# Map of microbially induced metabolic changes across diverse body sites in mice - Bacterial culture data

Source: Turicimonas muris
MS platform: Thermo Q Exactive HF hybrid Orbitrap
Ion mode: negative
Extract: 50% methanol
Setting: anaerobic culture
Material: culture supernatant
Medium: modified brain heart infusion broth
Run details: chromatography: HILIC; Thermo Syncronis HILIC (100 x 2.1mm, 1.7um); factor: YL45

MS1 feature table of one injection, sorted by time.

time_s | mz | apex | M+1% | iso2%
243 | 183.040 | 3.0e4 | - | -
243 | 219.076 | 2.5e4 | - | -
243 | 275.064 | 1.5e4 | - | -
243 | 292.093 | 1.2e4 | - | -
244 | 244.081 | 6.3e4 | 11 | -
244 | 89.009 | 1.9e4 | - | -
244 | 387.139 | 1.8e4 | - | -
244 | 314.171 | 1.1e4 | - | -
245 | 227.103 | 9.7e4 | 9 | -
245 | 157.872 | 4.0e4 | - | -
245 | 266.825 | 1.9e4 | - | -
246 | 121.051 | 1.5e4 | - | -
247 | 121.971 | 1.4e4 | - | -
247 | 243.819 | 9.7e4 | - | -
247 | 188.056 | 5.8e4 | - | -
247 | 212.038 | 5.5e4 | - | -
247 | 321.063 | 4.6e4 | 11 | -
247 | 311.097 | 3.9e4 | - | -
247 | 339.896 | 3.5e4 | - | -
247 | 201.087 | 2.5e4 | - | -
247 | 136.985 | 1.8e4 | - | -
247 | 309.069 | 1.4e4 | - | -
247 | 309.173 | 1.4e4 | - | -
247 | 439.218 | 1.3e4 | - | -
247 | 443.642 | 1.2e4 | - | -
247 | 185.844 | 1.2e4 | - | -
247 | 89.040 | 1.1e4 | - | -
247 | 239.827 | 1.1e4 | - | -
247 | 258.923 | 1.0e4 | - | -
248 | 318.736 | 9.8e4 | - | -
248 | 226.829 | 8.0e4 | - | -
248 | 249.807 | 6.6e4 | - | -
248 | 182.990 | 6.0e4 | - | -
248 | 132.900 | 5.7e4 | - | -
248 | 421.145 | 4.5e4 | - | -
248 | 222.076 | 3.8e4 | - | -
248 | 198.022 | 2.8e4 | - | -
248 | 82.954 | 2.5e4 | - | -
248 | 260.933 | 1.3e4 | - | -
248 | 351.706 | 1.2e4 | - | -
248 | 172.961 | 1.1e4 | - | -
249 | 168.066 | 2.2e4 | - | -
249 | 245.816 | 1.3e4 | - | -
249 | 402.139 | 1.2e4 | - | -
249 | 353.199 | 1.2e4 | - | -
249 | 362.902 | 1.1e4 | - | -
249 | 227.016 | 1.1e4 | - | -
250 | 303.919 | 4.3e4 | - | -
250 | 170.045 | 3.0e4 | - | -
250 | 293.178 | 2.8e4 | - | -
250 | 89.040 | 2.7e4 | - | -
250 | 197.092 | 2.4e4 | - | -
250 | 214.928 | 1.7e4 | - | -
251 | 301.833 | 1.8e4 | - | -
251 | 84.951 | 7.2e4 | - | -
251 | 232.931 | 6.6e4 | - | -
251 | 314.113 | 4.3e4 | - | -
251 | 263.016 | 4.0e4 | - | -
251 | 334.998 | 4.0e4 | - | -
251 | 299.114 | 3.8e4 | - | -
251 | 213.087 | 3.4e4 | - | -
251 | 343.081 | 2.1e4 | - | -
251 | 292.859 | 1.6e4 | - | -
251 | 411.223 | 1.5e4 | - | -
251 | 412.029 | 1.5e4 | - | -
251 | 392.981 | 1.5e4 | - | -
251 | 301.068 | 1.2e4 | - | -
251 | 508.249 | 1.2e4 | - | -
251 | 181.881 | 1.2e4 | - | -
251 | 169.952 | 1.1e4 | - | -
252 | 117.928 | 9.6e4 | 7 | -
252 | 391.134 | 9.6e4 | 17 | -
252 | 255.071 | 7.2e4 | - | -
252 | 265.147 | 6.8e4 | 14 | -
252 | 266.826 | 6.8e4 | - | -
252 | 148.043 | 6.7e4 | - | -
252 | 319.983 | 5.7e4 | 14 | -
252 | 253.043 | 5.7e4 | - | -
252 | 409.145 | 5.2e4 | 18 | -
252 | 274.857 | 4.4e4 | - | -
252 | 273.977 | 4.1e4 | - | -
252 | 328.186 | 3.3e4 | - | -
252 | 341.893 | 3.2e4 | - | -
252 | 95.013 | 3.2e4 | - | -
252 | 424.030 | 3.2e4 | - | -
252 | 412.171 | 3.0e4 | - | -
252 | 305.917 | 3.0e4 | - | -
252 | 89.008 | 2.8e4 | - | -
252 | 251.851 | 2.3e4 | - | -
252 | 141.066 | 2.0e4 | - | -
252 | 121.913 | 2.0e4 | - | -
252 | 91.028 | 1.9e4 | - | -
252 | 265.013 | 1.7e4 | - | -
252 | 182.009 | 1.3e4 | - | -
252 | 292.054 | 1.3e4 | - | -
252 | 445.209 | 1.3e4 | - | -
252 | 151.947 | 1.2e4 | - | -
252 | 244.908 | 1.1e4 | - | -
252 | 115.040 | 1.1e4 | - | -
253 | 85.029 | 7.9e4 | - | -
253 | 191.049 | 7.7e4 | - | -
253 | 182.873 | 4.6e4 | - | -
253 | 371.111 | 3.5e4 | - | -
253 | 151.060 | 3.3e4 | - | -
253 | 225.914 | 3.3e4 | - | -
253 | 326.926 | 3.2e4 | - | -
253 | 89.040 | 2.6e4 | - | -
253 | 332.004 | 2.3e4 | - | -
253 | 239.996 | 2.1e4 | - | -
253 | 169.833 | 1.4e4 | - | -
253 | 328.923 | 1.1e4 | - | -
253 | 243.014 | 1.1e4 | - | -
253 | 349.932 | 3.2e4 | - | -
253 | 159.899 | 2.8e4 | - | -
253 | 279.980 | 1.9e4 | - | -
253 | 259.900 | 1.8e4 | - | -
253 | 271.091 | 1.6e4 | - | -
253 | 200.880 | 1.5e4 | - | -
253 | 279.058 | 1.4e4 | - | -
253 | 408.915 | 1.1e4 | - | -
253 | 73.029 | 1.1e4 | - | -
254 | 313.868 | 7.2e4 | - | -
254 | 305.086 | 7.0e4 | 30 | -
254 | 238.038 | 6.5e4 | - | -
254 | 290.862 | 5.6e4 | - | -
254 | 186.903 | 5.6e4 | - | -
254 | 125.024 | 5.0e4 | - | -
254 | 388.186 | 4.9e4 | 28 | 55
254 | 293.048 | 4.8e4 | - | -
254 | 229.860 | 3.3e4 | - | -
254 | 206.854 | 3.1e4 | - | -
254 | 197.066 | 2.6e4 | - | -
254 | 284.980 | 2.5e4 | - | -
254 | 238.020 | 2.5e4 | - | -
254 | 291.097 | 1.8e4 | - | -
254 | 324.839 | 1.7e4 | - | -
254 | 385.908 | 1.7e4 | - | -
254 | 285.839 | 1.7e4 | - | -
254 | 207.038 | 1.5e4 | - | -
254 | 194.988 | 1.4e4 | - | -
254 | 167.836 | 1.4e4 | - | -
254 | 388.123 | 1.3e4 | - | -
254 | 104.953 | 1.3e4 | - | -
254 | 468.098 | 1.3e4 | - | -
254 | 315.864 | 1.2e4 | - | -
254 | 393.186 | 1.1e4 | - | -
254 | 268.821 | 1.1e4 | - | -
254 | 282.082 | 1.1e4 | - | -
254 | 266.826 | 7.9e4 | - | -
254 | 155.906 | 6.9e4 | - | -
254 | 376.163 | 4.9e4 | - | -
254 | 203.905 | 4.3e4 | - | -
254 | 208.061 | 2.3e4 | - | -
254 | 287.087 | 1.9e4 | - | -
254 | 97.029 | 1.7e4 | - | -
254 | 266.075 | 1.6e4 | - | -
254 | 262.833 | 1.6e4 | - | -
254 | 159.915 | 1.2e4 | - | -
254 | 201.876 | 1.2e4 | - | -
254 | 248.858 | 1.1e4 | - | -
254 | 395.118 | 1.1e4 | - | -
254 | 208.851 | 1.0e4 | - | -
255 | 159.896 | 4.8e4 | - | -
255 | 142.913 | 3.2e4 | - | -
255 | 390.102 | 2.6e4 | - | -
255 | 343.060 | 1.3e4 | - | -
255 | 181.062 | 1.1e4 | - | -
255 | 92.928 | 1.1e4 | - | -
256 | 162.048 | 5.0e4 | - | -
256 | 341.063 | 3.8e4 | - | -
256 | 277.972 | 1.8e4 | - | -
256 | 172.985 | 1.2e4 | - | -
256 | 260.113 | 1.2e4 | - | -
256 | 350.108 | 1.2e4 | - | -
256 | 126.952 | 7.9e4 | - | -
256 | 88.040 | 4.4e4 | - | -
256 | 341.189 | 4.3e4 | - | -
256 | 131.046 | 3.4e4 | - | -
256 | 114.027 | 3.3e4 | - | -
256 | 311.108 | 2.7e4 | - | -
256 | 151.996 | 2.6e4 | - | -
256 | 301.103 | 1.9e4 | - | -
256 | 378.160 | 1.7e4 | - | -
256 | 213.123 | 1.6e4 | - | -
256 | 113.988 | 1.5e4 | - | -
256 | 313.175 | 1.3e4 | - | -
257 | 102.956 | 3.9e4 | - | -
257 | 96.960 | 2.4e4 | - | -
257 | 183.029 | 1.4e4 | - | -
257 | 225.123 | 1.2e4 | - | -
257 | 99.008 | 1.1e4 | - | -
258 | 229.951 | 8.8e4 | 6 | -
258 | 168.989 | 4.1e4 | - | -
258 | 212.978 | 3.1e4 | - | -
258 | 145.931 | 2.7e4 | - | -
258 | 136.862 | 2.3e4 | - | -
258 | 390.869 | 2.0e4 | - | -
258 | 274.985 | 1.7e4 | - | -
258 | 179.011 | 1.7e4 | - | -
258 | 212.055 | 1.7e4 | - | -
